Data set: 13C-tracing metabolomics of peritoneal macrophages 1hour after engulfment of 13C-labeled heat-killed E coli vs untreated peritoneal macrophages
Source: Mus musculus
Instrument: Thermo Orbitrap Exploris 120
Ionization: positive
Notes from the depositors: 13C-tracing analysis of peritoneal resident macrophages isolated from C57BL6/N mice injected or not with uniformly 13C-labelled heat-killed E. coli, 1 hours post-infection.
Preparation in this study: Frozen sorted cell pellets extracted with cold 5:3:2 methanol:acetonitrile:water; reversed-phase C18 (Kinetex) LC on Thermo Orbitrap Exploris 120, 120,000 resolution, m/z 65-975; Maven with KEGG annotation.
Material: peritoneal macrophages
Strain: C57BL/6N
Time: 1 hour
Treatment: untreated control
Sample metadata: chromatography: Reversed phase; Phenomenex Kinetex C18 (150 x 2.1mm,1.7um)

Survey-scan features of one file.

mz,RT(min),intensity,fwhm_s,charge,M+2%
70.065,2.72,2.9e5,1,-,-
140.118,2.72,2.8e5,3,-,-
129.066,2.72,2.4e5,2,-,-
131.082,2.72,2.4e5,2,-,-
169.145,2.72,2.3e5,5,-,-
125.107,2.72,2.2e5,4,-,-
192.124,2.72,2.0e5,5,-,-
103.087,2.72,2.0e5,3,-,-
114.103,2.72,1.9e5,3,-,-
154.134,2.72,1.6e5,2,-,-
119.082,2.72,1.6e5,4,-,-
179.129,2.72,1.6e5,2,-,-
190.109,2.72,1.2e5,5,-,-
142.134,2.72,1.2e5,4,-,-
170.093,2.72,1.0e5,9,-,-
196.156,2.72,9.9e4,9,-,-
169.108,2.72,7.4e4,4,-,-
459.154,2.73,1.7e5,3,1,-
127.087,2.73,6.7e4,6,-,-
113.071,2.73,1.2e6,2,-,-
101.071,2.73,1.2e6,2,-,-
97.076,2.73,1.2e6,2,-,-
101.035,2.73,6.7e5,2,-,-
122.071,2.73,4.4e5,2,-,-
140.082,2.73,4.0e5,2,-,-
113.108,2.73,3.5e5,2,-,-
136.087,2.73,2.9e5,2,-,-
95.061,2.73,2.2e5,2,-,-
98.072,2.73,2.0e5,3,-,-
72.081,2.73,1.5e5,4,-,-
110.522,2.73,1.4e5,1,-,-
142.098,2.73,1.4e5,4,-,-
138.066,2.73,1.3e5,2,-,-
96.068,2.73,1.2e5,1,-,-
125.071,2.73,1.0e5,2,-,-
148.087,2.73,8.5e4,4,-,-
204.124,2.73,7.1e4,5,-,-
163.098,2.74,5.1e5,2,-,-
774.544,2.74,4.7e5,20,-,-
123.079,2.74,3.7e5,2,-,-
